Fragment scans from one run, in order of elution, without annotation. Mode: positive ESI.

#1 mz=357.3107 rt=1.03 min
59.062 100
357.311 72
340.173 37
284.115 18
322.253 14
228.051 10
340.245 10
119.088 9
283.109 8
133.061 6
316.191 5
239.132 4
340.227 4
340.367 4
321.192 4
256.969 3
130.074 3
129.072 3
311.217 2

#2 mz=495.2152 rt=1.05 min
495.214 100
184.073 15
185.077 5
435.158 3
477.315 3
477.359 1
437.174 1
493.669 1
413.264 1
477.228 1

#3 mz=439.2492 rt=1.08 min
119.085 100
439.245 86
261.114 51
133.062 15
403.325 8
135.077 6
385.303 6
375.324 5
338.204 4
393.320 4
223.160 4
305.169 4
403.353 3
368.296 3
263.130 3
111.043 3
422.336 2
421.348 2
379.132 2
59.068 2
305.184 2
113.057 2

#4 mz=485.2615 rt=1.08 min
468.375 100
432.356 61
404.362 36
414.341 35
450.354 33
88.112 21
431.339 16
327.212 15
449.355 15
173.080 15
59.063 12
71.063 12
397.200 8
396.341 8
414.360 8
390.355 8
450.378 7
165.129 7
422.376 6
372.339 5
89.115 5
398.206 5

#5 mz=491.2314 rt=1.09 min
491.238 100
432.216 89
473.365 42
431.210 18
431.235 17
146.980 15
455.358 14
377.316 13
437.349 13
419.310 12
323.275 12
59.062 10
474.313 10
387.257 9
104.104 8
213.159 8
184.074 8
263.130 7
327.220 7
377.266 7
317.241 5
286.241 5

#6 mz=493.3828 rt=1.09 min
475.367 100
457.364 85
335.125 71
439.376 51
184.074 44
433.148 36
377.097 35
475.288 31
437.223 25
429.378 25
104.107 18
451.178 17
449.163 17
215.128 15
457.331 13
97.082 10
476.315 9
457.390 9
247.211 6
59.062 6
217.197 6
476.330 4

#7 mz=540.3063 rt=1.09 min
540.305 100
481.233 32
104.104 3
523.394 2
477.406 2
335.258 2
487.383 1
197.187 1
505.397 1
505.422 1
469.324 1
538.589 1
146.982 1
88.112 1
523.146 1
480.309 1
274.279 1

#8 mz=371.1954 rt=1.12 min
371.200 100
59.063 95
185.131 9
157.101 8
268.977 4
147.065 3
268.273 3
354.270 3
133.061 3
151.077 3
203.142 3
353.219 2
336.250 2
318.248 2
145.100 2
268.259 2
159.117 2
241.182 2
221.154 2

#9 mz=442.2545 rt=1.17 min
442.259 100
397.204 91
263.128 46
119.084 16
133.065 7
291.126 7
406.342 5
135.079 5
425.249 5
425.336 5
199.109 5
407.262 4
407.310 4
388.332 4
155.007 4
88.111 3
207.106 3
59.060 3
424.319 3
327.291 3
389.314 3
159.108 3

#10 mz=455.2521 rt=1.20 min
455.252 100
59.062 38
119.084 4
419.364 2
437.345 2
383.333 2
419.348 2
401.343 1
397.202 1
395.348 1
373.332 1
419.332 1
391.356 1
438.340 1
374.327 1
409.345 1

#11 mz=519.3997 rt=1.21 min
519.403 100
501.394 42
184.073 41
501.322 16
185.077 14
416.213 13
104.109 11
437.188 10
439.388 8
483.400 7
465.373 6
501.301 6
483.373 6
449.153 6
422.350 5
502.279 5
387.295 5
119.086 5
323.268 4
120.088 4
393.094 4
415.216 4

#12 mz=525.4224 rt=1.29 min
525.426 100
482.240 64
464.225 29
452.164 20
482.220 19
466.270 15
59.063 13
507.391 10
111.094 10
490.398 8
481.221 8
164.009 6
119.089 5
466.291 5
186.077 5
384.249 5
332.139 4
121.097 4
104.105 2

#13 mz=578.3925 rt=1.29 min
520.339 100
578.391 15
184.073 14
502.328 6
104.107 2

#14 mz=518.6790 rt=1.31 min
184.073 100
455.172 46
459.237 39
483.381 34
88.111 32
500.386 27
500.323 27
124.994 24
459.214 22
458.226 19
494.304 17
516.290 16
104.110 16
501.325 15
455.323 15
372.311 13
502.341 12
501.402 12
501.243 12
484.248 11
483.298 11
457.233 11

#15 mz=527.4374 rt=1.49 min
527.443 100
59.063 21
468.274 6
219.174 4
492.386 3
502.324 3
510.425 3
104.108 3
510.385 2
313.277 2
184.071 2
240.100 2
426.160 2
519.328 2
497.787 1
491.310 1
474.371 1
469.341 1
525.762 1
455.174 1
319.195 1
467.274 1

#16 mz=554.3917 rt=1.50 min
496.340 100
184.073 36
554.392 18
478.329 4

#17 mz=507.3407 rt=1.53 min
496.341 100
459.248 33
184.073 28
490.232 26
478.328 10
313.274 8
104.108 5
366.267 5
370.174 4
146.981 4
447.172 4
497.342 4
105.070 3
249.113 2
462.286 2
250.118 2

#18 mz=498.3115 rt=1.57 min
184.074 100
480.336 58
185.076 48
186.077 35
104.108 21
105.110 8
125.000 6
315.280 5
496.757 5
86.098 4
421.261 3
314.277 3
479.329 2
106.112 2

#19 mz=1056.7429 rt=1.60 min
518.321 100
1056.743 76
459.248 4
1013.668 2

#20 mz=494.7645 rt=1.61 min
435.168 100
184.074 89
459.340 51
477.204 44
413.336 43
477.299 41
229.002 40
183.040 38
477.223 38
476.379 35
494.768 30
477.407 29
476.322 29
441.349 28
478.212 23
476.334 23
476.396 20
305.240 19
478.322 17
104.109 15
88.116 7
477.374 6

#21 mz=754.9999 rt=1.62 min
518.321 100
496.338 85
754.993 35
459.251 15
478.328 6
519.327 6
104.107 5
184.074 4
497.347 4

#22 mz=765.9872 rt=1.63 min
518.322 100
765.985 27
459.245 21
519.328 5

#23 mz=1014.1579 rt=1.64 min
518.320 100
1014.154 94
519.325 33
459.244 26
460.250 4
104.108 2

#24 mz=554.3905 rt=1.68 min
496.340 100
554.394 14
184.073 12
478.329 9
104.108 3

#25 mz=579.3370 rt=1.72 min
579.335 100
301.141 92
549.156 25
521.345 13
496.356 7
496.332 6
184.073 5
519.322 5
117.010 4
104.107 4
463.285 4
335.171 3
433.157 3
519.342 2
478.328 2
522.363 2

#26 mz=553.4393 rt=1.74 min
553.435 100
496.343 59
536.313 25
536.395 17
497.090 16
493.254 14
536.417 13
432.190 12
184.067 12
59.063 11
493.233 10
478.331 10
536.284 7
433.109 6
313.272 5
518.386 5
103.081 3
88.116 3
104.103 1

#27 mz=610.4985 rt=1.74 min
575.469 100
593.480 66
557.455 51
523.360 40
435.352 12
279.229 10
550.270 7
522.355 7
550.339 7
403.356 6
521.440 6
184.072 6
539.459 6
391.362 5
401.340 5
389.332 5
475.366 4
447.257 4
505.351 4
445.347 3
427.337 3
419.347 3

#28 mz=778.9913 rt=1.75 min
518.322 100
544.337 50
778.996 49
459.246 19
485.262 9
104.106 3
519.311 2

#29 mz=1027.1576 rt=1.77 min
1027.167 100
518.321 35
544.336 28
1013.666 22
1014.646 12
1014.678 12
519.330 10
1013.633 8
459.241 7
1017.692 6
532.352 4
1013.714 4
1014.704 3
485.262 3
545.337 3
460.256 3
496.338 2
519.311 2
1013.600 1
523.367 1
788.993 1
522.339 1

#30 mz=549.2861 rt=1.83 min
549.286 100
59.062 11
184.072 3
435.172 2
185.074 1
493.227 1
504.343 1
505.346 1
490.248 1

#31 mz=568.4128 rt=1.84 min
510.354 100
184.073 24
568.409 17
509.262 8
492.350 2

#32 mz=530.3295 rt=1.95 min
530.325 100
389.299 21
474.120 13
512.318 5
379.177 4
528.380 2
513.434 2
489.194 2
494.339 2
477.374 2
233.178 2
104.111 2
329.205 1
513.403 1
485.261 1
472.376 1
471.291 1
59.064 1
358.304 1
358.339 1
201.129 1
119.082 1

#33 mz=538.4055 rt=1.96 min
480.344 100
503.410 25
521.420 21
538.408 15
532.336 7
259.013 6
485.395 6
473.266 4
465.181 3
467.384 3
521.241 3
485.270 2
104.106 2

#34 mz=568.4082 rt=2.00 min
510.356 100
568.409 17
184.073 10
492.346 6
104.107 2

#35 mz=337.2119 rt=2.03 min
59.062 100
337.215 71
216.952 6
319.204 4
279.092 3

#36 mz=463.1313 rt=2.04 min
281.050 100
223.065 51
297.081 37
207.035 31
371.104 31
355.069 31
463.129 17
445.116 10
149.042 9
267.000 8
342.022 7
446.123 6
341.016 5
73.047 4
445.143 3
209.016 3
326.042 3
59.067 2

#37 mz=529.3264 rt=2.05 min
529.331 100
492.351 10
104.108 8
499.791 6
328.203 5
445.213 5
527.653 4
470.287 4
329.202 4
133.084 4
330.208 4
511.399 3
135.090 3
162.950 2
512.405 2
512.422 2
469.270 2
512.206 2
489.238 1
527.713 1
327.296 1
409.179 1

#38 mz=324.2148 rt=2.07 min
191.179 100
289.252 100
324.214 90
149.023 49
279.153 17
205.082 17
205.094 14
121.101 9
279.166 9
137.129 7
307.190 7
306.286 5
279.182 5
135.116 5
307.262 4
95.085 4
163.151 4
307.212 3
93.079 3
87.046 3

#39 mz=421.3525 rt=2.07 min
239.152 100
133.085 45
89.062 29
143.118 28
257.000 24
361.279 22
338.964 22
326.044 21
320.194 21
319.205 21
239.133 18
195.121 16
403.353 16
363.143 7

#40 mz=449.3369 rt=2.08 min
431.351 100
413.339 85
403.360 74
59.063 50
389.342 21
393.087 18
389.191 17
403.341 14
279.230 10
389.361 9
319.271 8
121.103 8
315.228 8
107.082 6
389.212 6
337.037 6
193.122 4
191.148 4
173.132 4
159.115 4
69.077 4
145.103 4

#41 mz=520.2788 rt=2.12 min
503.257 100
184.072 41
447.194 35
313.120 19
502.328 11
104.107 8
520.273 7
461.237 6
433.138 4
283.108 4
171.116 4
502.353 3
377.087 3
227.048 3
502.408 3
433.157 3
133.068 3
258.114 2
503.378 2
125.001 2
166.056 2

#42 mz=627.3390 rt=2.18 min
627.343 100
97.077 33
139.121 7
610.471 5
610.242 4
59.063 4
567.284 3
610.268 3
592.483 3
480.259 2
610.453 2
569.254 2
545.322 2
301.145 1
301.130 1

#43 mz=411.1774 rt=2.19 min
411.181 100
310.171 88
133.063 52
351.220 32
351.194 20
308.150 16
370.189 12
351.236 9
310.197 8
353.237 7
296.185 5
376.206 4
369.128 4
59.064 4
135.072 3
111.049 3
79.052 3
80.953 3
133.090 3

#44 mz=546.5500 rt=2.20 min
487.280 100
341.305 35
146.981 22
544.616 3

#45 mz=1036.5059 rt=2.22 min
531.274 100
548.297 53
1036.521 34
506.360 13
546.349 8
397.204 8
976.509 8
547.359 5
1009.455 4
411.186 3
263.127 3
546.382 3
562.327 3
553.255 3
549.312 3
976.568 3
235.145 3
119.086 3
548.346 2
307.122 2
547.250 2

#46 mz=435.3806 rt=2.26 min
435.375 100
59.062 19
377.198 17
229.001 16
379.099 10
157.085 9
399.323 7
147.018 5
165.031 5
418.222 4
389.367 4
417.350 4
184.068 4
183.043 4
103.087 4
301.242 3
235.056 2
417.308 2
375.153 2
305.253 2
109.099 2
417.327 1

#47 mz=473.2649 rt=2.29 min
473.263 100
59.062 13
295.192 9
413.263 7
353.154 2
355.219 1
437.353 1
413.145 1
353.245 1
438.373 1
157.014 1

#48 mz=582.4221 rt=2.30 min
524.371 100
184.073 31
582.426 19
506.365 3

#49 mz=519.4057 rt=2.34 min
519.404 100
460.252 21
459.205 9
501.397 8
239.160 6
502.394 4
314.283 4
463.189 3
104.105 2
483.394 2
460.283 2
313.283 2
484.404 2
303.230 2
301.214 2
146.981 2
389.333 2
459.245 1
59.063 1
459.282 1
105.110 1
347.283 1

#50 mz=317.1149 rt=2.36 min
317.113 100
256.974 4
282.254 4
256.959 4
258.256 3
199.163 3
86.093 2
281.247 2
149.134 1
59.060 1
264.237 1
55.056 1
214.949 1

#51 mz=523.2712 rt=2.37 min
523.271 100
184.071 29
505.350 17
505.422 17
59.062 12
506.359 10
185.077 8
104.106 6
469.396 5
487.418 5
403.199 5
403.221 4
124.997 4
463.267 4
105.106 2
342.025 2
506.391 2
488.116 2
340.296 2
331.143 2
279.236 1
86.095 1

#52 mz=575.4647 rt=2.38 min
575.465 100
557.454 39
279.158 26
546.352 21
280.160 19
149.023 15
205.086 15
206.089 8
150.025 8
539.438 7
403.356 6
279.231 6
389.343 4
521.435 4
487.270 3
277.214 3
487.291 3
111.090 3
185.114 3
445.329 2
441.381 2
184.067 2

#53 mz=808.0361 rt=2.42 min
546.353 100
808.034 27
487.280 19
547.365 2

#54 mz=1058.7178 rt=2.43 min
1058.719 100
1047.732 43
524.370 9
546.352 6
1048.750 2
797.040 1
525.369 1
538.385 1
487.283 1

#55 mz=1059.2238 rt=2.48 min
1059.222 100
1047.739 17
1048.743 16
524.373 5
546.352 3
525.374 2
547.356 1
1055.838 1

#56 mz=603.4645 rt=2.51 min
603.464 100
321.209 72
339.226 3
546.364 2
585.440 2

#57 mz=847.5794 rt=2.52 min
546.351 100
487.285 20
569.230 18
547.348 15
829.541 13
104.107 13
569.263 10
565.322 10
524.383 9
763.458 9
789.612 8
816.528 8
184.072 8
564.835 7
829.566 7
525.371 7
546.317 6
675.273 6
211.088 6
659.266 6
659.303 6
564.317 5

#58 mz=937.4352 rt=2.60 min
937.441 100
659.288 93
301.141 36

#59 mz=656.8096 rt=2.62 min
639.311 100
637.305 47
583.247 38
581.242 17
656.811 15
640.317 9
582.249 8
527.185 7
654.332 7
526.184 4
638.309 4
525.183 3
584.254 2

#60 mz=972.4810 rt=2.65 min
637.306 100
654.333 44
972.484 34
581.243 14
638.307 7
655.335 2

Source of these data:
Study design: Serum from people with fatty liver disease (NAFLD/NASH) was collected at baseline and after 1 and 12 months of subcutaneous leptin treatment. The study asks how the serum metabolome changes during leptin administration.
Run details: run type: pooled QC; method: positive mode QTOF
Title: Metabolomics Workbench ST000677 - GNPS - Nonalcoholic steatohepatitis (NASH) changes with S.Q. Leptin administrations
